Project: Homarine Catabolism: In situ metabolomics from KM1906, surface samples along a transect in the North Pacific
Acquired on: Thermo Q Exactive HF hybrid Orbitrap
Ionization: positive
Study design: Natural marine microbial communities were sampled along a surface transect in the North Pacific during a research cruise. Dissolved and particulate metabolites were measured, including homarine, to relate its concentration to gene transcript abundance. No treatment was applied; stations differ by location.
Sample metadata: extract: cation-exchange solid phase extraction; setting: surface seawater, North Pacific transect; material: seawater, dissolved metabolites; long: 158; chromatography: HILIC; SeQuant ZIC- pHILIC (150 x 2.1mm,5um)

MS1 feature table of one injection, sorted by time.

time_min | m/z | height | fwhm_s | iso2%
10.94 | 84.064 | 1.1e5 | 116 | -
10.94 | 60.058 | 5.5e4 | 46 | -
10.94 | 177.030 | 4.2e4 | 18 | -
10.94 | 134.100 | 3.9e4 | 17 | -
10.94 | 101.108 | 3.6e4 | 104 | -
10.94 | 213.074 | 3.3e4 | 14 | -
10.94 | 132.066 | 1.9e4 | 20 | -
10.94 | 278.012 | 1.6e4 | 9 | -
10.94 | 254.101 | 1.6e4 | 15 | -
10.95 | 90.092 | 9.0e4 | 44 | -
10.95 | 245.113 | 6.7e4 | 16 | -
10.95 | 212.040 | 4.6e4 | 9 | -
10.95 | 225.087 | 2.7e4 | 18 | -
10.95 | 332.985 | 2.6e4 | 16 | -
10.95 | 360.150 | 2.5e4 | 121 | -
10.95 | 125.082 | 1.9e4 | 80 | -
10.97 | 171.102 | 1.9e4 | 55 | -
10.97 | 211.097 | 1.7e4 | 22 | -
10.97 | 197.096 | 1.6e4 | 10 | -
10.98 | 243.002 | 2.2e4 | 10 | -
10.98 | 353.936 | 1.9e4 | 9 | -
10.98 | 73.066 | 1.9e4 | 36 | -
10.98 | 184.061 | 1.8e4 | 14 | -
10.98 | 220.925 | 1.7e4 | 8 | -
10.98 | 143.107 | 1.7e4 | 59 | -
11.00 | 242.045 | 4.3e4 | 19 | -
11.00 | 141.074 | 2.6e4 | 44 | -
11.00 | 151.112 | 2.1e4 | 20 | -
11.00 | 128.107 | 1.9e4 | 25 | -
11.00 | 205.061 | 1.8e4 | 14 | -
11.00 | 140.126 | 1.6e4 | 38 | -
11.00 | 66.035 | 1.6e4 | 155 | -
11.00 | 243.109 | 1.6e4 | 18 | -
11.01 | 310.071 | 2.0e4 | 28 | -
11.01 | 574.853 | 1.7e4 | 38 | -
11.03 | 234.040 | 6.7e4 | 24 | -
11.03 | 233.056 | 4.4e4 | 18 | -
11.05 | 196.061 | 6.1e4 | 22 | -
11.05 | 200.034 | 1.7e4 | 12 | -
11.05 | 101.079 | 1.6e4 | 6 | -
11.06 | 77.039 | 2.6e4 | 39 | -
11.06 | 183.102 | 1.7e4 | 21 | -
11.06 | 168.029 | 1.6e4 | 18 | -
11.08 | 124.042 | 1.7e4 | 18 | -
11.09 | 209.048 | 5.8e4 | 17 | -
11.09 | 151.112 | 1.7e4 | 9 | -
11.11 | 402.885 | 2.5e4 | 15 | -
11.11 | 358.877 | 1.9e4 | 122 | -
11.11 | 212.033 | 1.6e4 | 38 | -
11.12 | 105.069 | 1.6e4 | 53 | -
11.12 | 102.067 | 1.5e4 | 17 | -
11.14 | 153.077 | 1.8e4 | 78 | -
11.16 | 151.062 | 3.1e4 | 15 | -
11.16 | 480.862 | 1.7e4 | 7 | -
11.16 | 191.111 | 1.7e4 | 22 | -
11.17 | 244.061 | 5.5e4 | 16 | -
11.17 | 316.188 | 3.7e4 | 164 | -
11.17 | 129.066 | 3.1e4 | 18 | -
11.17 | 138.066 | 2.0e4 | 55 | -
11.17 | 360.181 | 1.7e4 | 22 | -
11.17 | 98.061 | 1.7e4 | 12 | -
11.19 | 456.883 | 2.1e4 | 79 | -
11.19 | 234.134 | 1.9e4 | 48 | -
11.19 | 167.034 | 1.7e4 | 16 | -
11.19 | 436.342 | 1.6e4 | 16 | -
11.19 | 157.097 | 1.6e4 | 8 | -
11.20 | 357.099 | 2.0e4 | 86 | -
11.20 | 390.965 | 1.8e4 | 31 | -
11.20 | 294.877 | 1.6e4 | 30 | -
11.22 | 158.118 | 1.6e4 | 27 | -
11.23 | 176.034 | 6.6e4 | 15 | -
11.23 | 141.955 | 1.7e4 | 32 | -
11.23 | 360.852 | 1.7e4 | 33 | -
11.25 | 210.998 | 9.2e4 | 17 | -
11.25 | 130.050 | 2.9e4 | 12 | -
11.25 | 232.980 | 2.3e4 | 14 | -
11.25 | 477.869 | 1.9e4 | 115 | -
11.25 | 252.024 | 1.9e4 | 11 | -
11.26 | 369.135 | 1.7e4 | 31 | -
11.26 | 217.004 | 1.6e4 | 22 | -
11.31 | 130.050 | 3.6e4 | 11 | -
11.33 | 257.056 | 2.5e4 | 25 | -
11.33 | 304.900 | 2.0e4 | 70 | -
11.34 | 147.077 | 5.3e4 | 20 | -
11.34 | 206.103 | 4.8e4 | 22 | -
11.34 | 136.076 | 1.7e4 | 16 | -
11.36 | 133.061 | 3.6e4 | 17 | -
11.36 | 161.009 | 2.7e4 | 28 | -
11.36 | 212.055 | 2.5e4 | 15 | -
11.36 | 204.087 | 2.4e4 | 17 | -
11.36 | 113.060 | 1.7e4 | 31 | -
11.37 | 132.102 | 1.2e5 | 136 | -
11.37 | 155.043 | 3.1e4 | 19 | -
11.39 | 98.072 | 1.3e5 | 28 | -
11.39 | 139.027 | 6.0e4 | 50 | -
11.39 | 100.040 | 1.6e4 | 11 | -
11.39 | 149.117 | 1.6e4 | 17 | -
11.40 | 120.066 | 2.5e4 | 27 | -
11.40 | 77.039 | 2.5e4 | 7 | -
11.40 | 238.986 | 2.2e4 | 50 | -
11.40 | 300.977 | 2.1e4 | 36 | -
11.40 | 396.395 | 1.9e4 | 259 | -
11.40 | 92.071 | 1.8e4 | 51 | -
11.44 | 634.967 | 3.4e4 | 16 | -
11.44 | 333.130 | 1.9e4 | 15 | -
11.44 | 412.994 | 1.8e4 | 17 | -
11.45 | 146.093 | 6.8e4 | 17 | -
11.45 | 530.993 | 6.0e4 | 14 | -
11.45 | 570.985 | 2.2e4 | 18 | -
11.45 | 496.979 | 2.2e4 | 21 | -
11.45 | 340.348 | 2.1e4 | 58 | -
11.45 | 578.971 | 1.9e4 | 15 | -
11.45 | 115.076 | 1.6e4 | 65 | -
11.47 | 352.059 | 1.0e5 | 15 | -
11.47 | 705.104 | 5.1e4 | 11 | -
11.47 | 261.121 | 4.8e4 | 202 | -
11.47 | 374.041 | 3.6e4 | 13 | -
11.47 | 72.045 | 1.6e4 | 66 | -
11.47 | 314.147 | 1.6e4 | 36 | -
11.47 | 242.223 | 1.5e4 | 7 | -
11.48 | 474.997 | 1.3e5 | 18 | -
11.48 | 419.001 | 6.4e4 | 16 | -
11.48 | 648.963 | 2.4e4 | 19 | -
11.48 | 186.185 | 2.1e4 | 119 | -
11.48 | 473.056 | 1.8e4 | 11 | -
11.50 | 727.086 | 3.9e4 | 11 | -
11.50 | 749.068 | 2.4e4 | 14 | -
11.50 | 124.042 | 2.2e4 | 23 | -
11.50 | 564.144 | 2.1e4 | 10 | -
11.50 | 227.268 | 1.7e4 | 22 | -
11.51 | 509.011 | 7.1e4 | 15 | -
11.51 | 430.997 | 4.2e4 | 12 | -
11.51 | 556.989 | 2.7e4 | 21 | -
11.51 | 765.071 | 2.6e4 | 11 | -
11.51 | 189.087 | 1.7e4 | 17 | -
11.51 | 712.944 | 1.7e4 | 10 | -
11.53 | 168.029 | 6.0e4 | 17 | -
11.53 | 103.051 | 5.2e4 | 16 | -
11.53 | 416.051 | 2.0e4 | 16 | -
11.53 | 391.012 | 2.0e4 | 15 | -
11.53 | 652.934 | 1.9e4 | 10 | -
11.53 | 309.108 | 1.8e4 | 14 | -
11.53 | 452.977 | 1.7e4 | 15 | -
11.53 | 145.097 | 1.7e4 | 22 | -
11.53 | 430.037 | 1.7e4 | 11 | -
11.55 | 100.040 | 1.9e4 | 13 | -
11.59 | 183.102 | 1.7e4 | 7 | -
11.59 | 360.324 | 1.6e4 | 56 | -
11.59 | 136.076 | 1.6e4 | 13 | -
11.61 | 60.058 | 4.8e4 | 4 | -
11.61 | 274.932 | 2.2e4 | 31 | -
11.62 | 90.056 | 1.2e5 | 16 | -
11.62 | 117.066 | 6.2e4 | 15 | -
11.62 | 182.045 | 5.8e4 | 20 | -
11.64 | 106.051 | 7.5e4 | 7 | -
11.65 | 98.072 | 1.1e5 | 4 | -
11.69 | 115.051 | 1.8e4 | 51 | -
11.70 | 129.066 | 2.4e4 | 26 | -
11.70 | 278.995 | 2.2e4 | 84 | -
11.70 | 238.986 | 1.7e4 | 15 | -
11.72 | 183.040 | 4.8e4 | 16 | -
11.72 | 249.185 | 1.6e4 | 50 | -
11.73 | 60.058 | 5.4e4 | 10 | -
11.73 | 150.014 | 4.5e4 | 18 | -
11.73 | 352.909 | 3.5e4 | 141 | -
11.73 | 316.955 | 2.3e4 | 53 | -
11.73 | 574.853 | 1.8e4 | 27 | -
11.75 | 375.887 | 2.4e4 | 20 | -
11.75 | 143.011 | 1.7e4 | 16 | -
11.78 | 106.050 | 1.1e5 | 16 | -
11.78 | 222.040 | 1.7e4 | 22 | -
11.80 | 236.073 | 7.6e4 | 180 | -
11.80 | 96.056 | 7.4e4 | 15 | -
11.80 | 277.098 | 4.5e4 | 22 | -
11.80 | 97.051 | 3.0e4 | 16 | -
11.80 | 106.066 | 2.7e4 | 10 | -
11.80 | 109.076 | 2.3e4 | 8 | -
11.80 | 272.143 | 1.8e4 | 47 | -
11.80 | 139.988 | 1.6e4 | 37 | -
11.80 | 127.075 | 1.6e4 | 26 | -
11.81 | 85.051 | 5.6e4 | 12 | -
11.81 | 120.056 | 4.2e4 | 19 | -
11.81 | 123.056 | 3.6e4 | 15 | -
11.81 | 137.057 | 3.2e4 | 9 | -
11.81 | 86.097 | 2.2e4 | 19 | -
11.81 | 73.040 | 2.1e4 | 25 | -
11.81 | 141.074 | 1.9e4 | 12 | -
11.81 | 127.087 | 1.8e4 | 160 | -
11.83 | 366.109 | 2.3e4 | 81 | -
11.83 | 144.081 | 1.7e4 | 20 | -
11.83 | 120.081 | 1.7e4 | 14 | -
11.83 | 113.060 | 1.6e4 | 21 | -
11.84 | 120.003 | 4.0e4 | 15 | -
11.84 | 77.039 | 3.2e4 | 26 | -
11.84 | 201.033 | 2.5e4 | 18 | -
11.84 | 244.061 | 1.9e4 | 15 | -
11.84 | 124.051 | 1.9e4 | 149 | -
11.84 | 227.267 | 1.7e4 | 26 | -
11.84 | 314.147 | 1.6e4 | 10 | -
11.84 | 73.065 | 1.6e4 | 22 | -
